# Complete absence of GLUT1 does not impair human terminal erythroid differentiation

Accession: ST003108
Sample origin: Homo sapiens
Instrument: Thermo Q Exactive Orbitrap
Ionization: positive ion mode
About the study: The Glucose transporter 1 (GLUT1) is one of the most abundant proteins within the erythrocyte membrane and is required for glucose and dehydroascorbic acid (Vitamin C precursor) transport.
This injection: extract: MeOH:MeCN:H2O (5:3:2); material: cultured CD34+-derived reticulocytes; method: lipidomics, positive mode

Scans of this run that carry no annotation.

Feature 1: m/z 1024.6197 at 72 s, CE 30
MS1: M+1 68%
strong (>30%): 89.060 105.070 118.839 130.082 134.834 282.923 288.342 467.491 512.398 631.803 743.356 927.302

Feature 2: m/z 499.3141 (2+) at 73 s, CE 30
strong (>30%): 105.070
medium (5-30%): 74.344 80.499 89.060 92.102 128.680 142.058 156.931 272.452 376.836 739.188

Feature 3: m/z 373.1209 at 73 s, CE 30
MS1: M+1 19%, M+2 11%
strong (>30%): 59.061 85.029 92.101 92.106

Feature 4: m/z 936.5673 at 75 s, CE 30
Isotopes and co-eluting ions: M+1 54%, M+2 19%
strong (>30%): 71.048 74.878 105.070 398.702

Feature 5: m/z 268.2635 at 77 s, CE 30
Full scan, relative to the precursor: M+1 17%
strong (>30%): 268.263
medium (5-30%): 98.985
weak (<5%): 50.930 82.051 92.104 129.108 136.063 210.008 211.206

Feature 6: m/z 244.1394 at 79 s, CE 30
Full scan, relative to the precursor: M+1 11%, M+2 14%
strong (>30%): 101.009 119.019 142.035 161.066 179.076
medium (5-30%): 124.025 137.029 143.056 160.045 184.081
weak (<5%): 82.999 101.951 115.954 179.041 226.252 239.132

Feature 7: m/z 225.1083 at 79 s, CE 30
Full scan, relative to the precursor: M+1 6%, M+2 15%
strong (>30%): 119.019 142.035 161.066
medium (5-30%): 92.105 101.009 124.024 137.029 160.046 179.076
weak (<5%): 165.051 180.058 183.114 184.081 197.056

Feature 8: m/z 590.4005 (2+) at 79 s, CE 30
strong (>30%): 92.101 117.387 133.086 152.543 191.806 256.348 317.277 333.076 406.658 439.559 466.730 1099.993

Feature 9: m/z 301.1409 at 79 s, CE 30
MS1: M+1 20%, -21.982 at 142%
strong (>30%): 301.139
medium (5-30%): 92.102 140.144 240.234 247.814 276.086

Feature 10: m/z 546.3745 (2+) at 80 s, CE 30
strong (>30%): 85.101 89.060 92.103 133.086
medium (5-30%): 111.220 150.434 200.727 258.506

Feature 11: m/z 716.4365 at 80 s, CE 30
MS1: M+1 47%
strong (>30%): 57.915 89.060 92.101 93.922 105.070 118.130 148.094 151.977 212.148

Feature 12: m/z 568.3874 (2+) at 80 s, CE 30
strong (>30%): 92.103 103.829 132.444 133.087 177.587 228.901

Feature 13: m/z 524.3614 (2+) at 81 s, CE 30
strong (>30%): 82.568 89.060 92.102 94.723 110.369 133.086 162.119 177.113 235.029 235.993 247.297 439.690 642.784 740.121

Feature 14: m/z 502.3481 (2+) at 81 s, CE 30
strong (>30%): 71.086 85.102 89.060 92.102 92.385 95.107 96.055 103.935 133.086 165.093 177.696 291.230 418.162 468.999 811.068 854.023

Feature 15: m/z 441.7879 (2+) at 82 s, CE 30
strong (>30%): 102.092 123.117 202.107 334.727
medium (5-30%): 81.071 84.082 92.101 112.667 128.107 201.244 216.123 230.274 234.177 236.082 280.119 284.183 335.227 441.788 485.283 537.020 699.405 733.457

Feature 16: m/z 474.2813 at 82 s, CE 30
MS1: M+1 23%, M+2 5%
strong (>30%): 59.061 84.045 88.041 92.105 111.896 123.117

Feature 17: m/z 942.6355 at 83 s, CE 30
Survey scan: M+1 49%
strong (>30%): 82.869 92.101 102.950 133.086 343.402 728.407

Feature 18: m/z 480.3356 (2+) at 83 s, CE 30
strong (>30%): 72.261 103.446 206.587 282.839 338.100 391.874 465.324 764.872 817.035

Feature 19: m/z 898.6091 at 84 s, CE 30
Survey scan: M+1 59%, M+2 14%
strong (>30%): 89.060 92.104 150.911 450.370

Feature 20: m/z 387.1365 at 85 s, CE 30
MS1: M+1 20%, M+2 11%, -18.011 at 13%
strong (>30%): 66.087 92.102 117.107 181.106

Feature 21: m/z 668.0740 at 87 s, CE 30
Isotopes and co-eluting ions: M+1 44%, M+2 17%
strong (>30%): 92.101 105.970 140.083 200.215 215.956

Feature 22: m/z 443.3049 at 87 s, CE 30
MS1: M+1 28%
strong (>30%): 59.061
medium (5-30%): 120.966 165.091 210.227 241.987 315.966

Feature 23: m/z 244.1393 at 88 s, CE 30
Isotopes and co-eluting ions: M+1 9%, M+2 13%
strong (>30%): 101.009 119.019 142.035 161.066 179.076
medium (5-30%): 124.024 137.030 160.045 184.082
weak (<5%): 92.100 92.105 101.951 143.055

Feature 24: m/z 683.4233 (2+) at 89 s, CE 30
strong (>30%): 105.070
medium (5-30%): 102.047 102.286 185.035 203.075 239.655 358.039 400.420 701.606

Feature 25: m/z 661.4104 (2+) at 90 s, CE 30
strong (>30%): 92.104 105.070
medium (5-30%): 105.781 118.223 212.329 304.083 398.598 408.825 469.130

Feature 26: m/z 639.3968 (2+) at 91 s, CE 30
strong (>30%): 105.070
medium (5-30%): 89.060 92.105 100.564 105.190 110.669 111.148 127.758 198.501 367.266 537.259 541.593 1193.952

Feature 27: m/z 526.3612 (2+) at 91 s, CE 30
strong (>30%): 102.092 135.080 209.117 251.164 385.272 526.358
medium (5-30%): 89.703 91.055 130.282 160.623 202.107 222.669 279.199 292.296 337.276 375.767 399.168 444.655 579.092 760.837 833.903 868.537

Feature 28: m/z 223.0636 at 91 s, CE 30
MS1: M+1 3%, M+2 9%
strong (>30%): 67.046 92.102 98.976 149.023 211.185 223.063

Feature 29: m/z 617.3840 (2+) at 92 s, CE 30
strong (>30%): 105.070
medium (5-30%): 87.223 89.060 92.105 102.765 109.180 130.231 130.633 154.257 205.521 1042.715

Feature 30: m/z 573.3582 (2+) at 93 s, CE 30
strong (>30%): 105.070 184.073
medium (5-30%): 83.575 84.925 89.060 92.104 98.726 103.141 155.673 185.076 359.515 614.373 848.094

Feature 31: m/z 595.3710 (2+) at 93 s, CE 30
strong (>30%): 88.003 103.160 105.070 119.588 183.088 183.954 224.993 282.829 282.858 307.039 330.892 375.789 520.141 1027.935

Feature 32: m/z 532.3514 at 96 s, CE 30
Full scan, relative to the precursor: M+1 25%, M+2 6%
strong (>30%): 57.071 89.060 92.105 133.086 435.370
medium (5-30%): 129.848 320.354

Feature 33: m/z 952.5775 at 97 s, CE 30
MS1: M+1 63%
strong (>30%): 74.920 88.884 89.061 92.105 104.139 105.070 136.818 292.772 356.368 899.898

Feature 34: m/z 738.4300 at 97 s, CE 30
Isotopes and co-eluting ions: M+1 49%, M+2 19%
strong (>30%): 80.916 92.105 114.007 147.047 298.044 383.652
medium (5-30%): 56.987

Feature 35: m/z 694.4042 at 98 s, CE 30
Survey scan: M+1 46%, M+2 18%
strong (>30%): 92.101 147.047
medium (5-30%): 60.064 73.028 77.006 92.106 95.017 96.948 106.094 184.074 191.074 239.096 553.319

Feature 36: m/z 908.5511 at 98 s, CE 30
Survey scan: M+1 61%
strong (>30%): 89.060 92.104 102.867 103.117 105.070 212.262 342.713 434.841 540.668 621.725 698.249

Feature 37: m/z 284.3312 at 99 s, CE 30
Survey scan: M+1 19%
strong (>30%): 284.331
weak (<5%): 60.082

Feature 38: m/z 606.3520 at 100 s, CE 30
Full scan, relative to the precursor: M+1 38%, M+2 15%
strong (>30%): 147.047
medium (5-30%): 77.006 89.061 95.016 117.073 145.068 189.094 191.073 239.095
weak (<5%): 92.105 121.031 122.151 143.900 161.100 164.056 164.820 165.058 184.073 235.100 260.857 330.219 340.265

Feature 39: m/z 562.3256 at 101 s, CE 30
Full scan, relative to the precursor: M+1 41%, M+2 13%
strong (>30%): 95.016 145.068 147.047
medium (5-30%): 77.006 89.060 92.103 117.073 121.032 161.099 165.058 189.094 191.073 239.095
weak (<5%): 87.045 117.091 138.044 233.121 235.099 274.050 444.328 453.650 529.440

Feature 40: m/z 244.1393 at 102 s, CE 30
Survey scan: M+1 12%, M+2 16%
strong (>30%): 119.019 142.035 161.066 179.076
medium (5-30%): 101.009 124.025 137.029 160.046 184.082
weak (<5%): 51.905 91.068 136.944 143.056 145.025 149.947 208.816 224.822 229.106 238.038

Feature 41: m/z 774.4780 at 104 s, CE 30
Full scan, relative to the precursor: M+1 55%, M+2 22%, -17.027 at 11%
strong (>30%): 67.991 92.105 314.290 389.700

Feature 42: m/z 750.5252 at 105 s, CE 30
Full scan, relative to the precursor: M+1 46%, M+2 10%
strong (>30%): 100.961 102.092 104.020 207.038 238.170 272.772 512.708 668.448 679.198

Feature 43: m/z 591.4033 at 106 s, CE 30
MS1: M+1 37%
strong (>30%): 59.061
weak (<5%): 92.104

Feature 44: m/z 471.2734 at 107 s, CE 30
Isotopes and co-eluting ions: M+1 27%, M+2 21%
strong (>30%): 59.061
medium (5-30%): 70.967 92.103 94.067 123.931 458.550

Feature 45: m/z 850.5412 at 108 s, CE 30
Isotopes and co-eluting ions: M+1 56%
strong (>30%): 75.091 84.081 123.117 167.175 202.106 311.315

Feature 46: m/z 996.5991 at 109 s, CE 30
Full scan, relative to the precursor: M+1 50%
strong (>30%): 110.082 148.797 200.073 789.198

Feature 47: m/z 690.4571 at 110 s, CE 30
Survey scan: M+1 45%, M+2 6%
strong (>30%): 259.169
weak (<5%): 177.978 209.117 259.147 648.471

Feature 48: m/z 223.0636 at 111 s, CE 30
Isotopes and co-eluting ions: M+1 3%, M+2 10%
strong (>30%): 83.086 92.103 104.986 149.023 163.171 190.853

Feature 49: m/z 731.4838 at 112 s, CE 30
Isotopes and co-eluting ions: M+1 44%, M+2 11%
strong (>30%): 59.061
medium (5-30%): 399.277 532.684 638.422

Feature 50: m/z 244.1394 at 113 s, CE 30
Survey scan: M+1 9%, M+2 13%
strong (>30%): 119.019 142.035 161.066 179.076
medium (5-30%): 92.103 101.009 124.024 137.030 160.045 161.029 184.082
weak (<5%): 56.983 71.099 79.922 99.960 104.107

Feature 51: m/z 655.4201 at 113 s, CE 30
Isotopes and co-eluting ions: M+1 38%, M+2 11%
strong (>30%): 259.169
medium (5-30%): 92.102 117.869 203.106 500.250
weak (<5%): 60.932 64.022 74.920

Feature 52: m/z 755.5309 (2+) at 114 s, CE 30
strong (>30%): 111.635 111.966 133.086 143.007 145.304 171.328 176.935 179.151 198.980 234.218 264.939 274.969 315.101 466.839 467.866 498.581 528.281 613.296 737.887

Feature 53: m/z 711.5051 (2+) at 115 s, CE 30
strong (>30%): 133.086 215.817 247.009 268.172 277.714 362.253 575.438

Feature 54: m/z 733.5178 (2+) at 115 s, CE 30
strong (>30%): 127.211 150.003 182.962 184.073 205.392 286.003 309.568 320.588 445.045

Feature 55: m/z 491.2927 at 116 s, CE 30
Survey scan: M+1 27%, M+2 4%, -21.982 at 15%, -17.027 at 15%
strong (>30%): 59.061 420.161
medium (5-30%): 135.957 245.054 247.943 293.367 317.862 323.101 418.278

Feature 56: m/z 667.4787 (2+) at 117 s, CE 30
strong (>30%): 92.101 92.106 133.086 435.039 926.740
medium (5-30%): 102.068 416.822 522.714 725.942 874.433 963.151 1027.435 1158.078

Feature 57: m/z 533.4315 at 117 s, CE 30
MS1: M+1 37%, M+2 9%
strong (>30%): 533.431
medium (5-30%): 59.061 92.101 92.106
weak (<5%): 56.037 109.873 178.086 392.326 420.839

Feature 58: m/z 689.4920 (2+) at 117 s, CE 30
strong (>30%): 184.073 259.169 260.172
medium (5-30%): 96.232 110.052 125.000 168.552 270.569 597.866

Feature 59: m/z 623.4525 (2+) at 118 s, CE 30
strong (>30%): 89.060 133.086
medium (5-30%): 92.100 92.106 96.947 101.052 107.365 110.550 147.102 177.112 184.073 199.125 205.865 280.809 298.540 313.094 384.620 457.826 461.864 469.383

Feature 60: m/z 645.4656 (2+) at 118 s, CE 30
strong (>30%): 89.060 92.104 133.086 146.249 177.113 262.027 505.630 509.285 569.592

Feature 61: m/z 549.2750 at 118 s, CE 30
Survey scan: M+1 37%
strong (>30%): 59.061 128.952 172.975 200.842 211.053 282.903 517.246 518.251

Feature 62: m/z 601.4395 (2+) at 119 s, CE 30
strong (>30%): 89.060 92.104 133.086 177.112
medium (5-30%): 94.567 182.369 190.598 192.834 344.045 386.399 400.214 424.371 833.844

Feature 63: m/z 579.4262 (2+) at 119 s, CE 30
strong (>30%): 89.060 92.103 133.086 177.113
medium (5-30%): 85.101 87.044 102.068 126.620 603.500
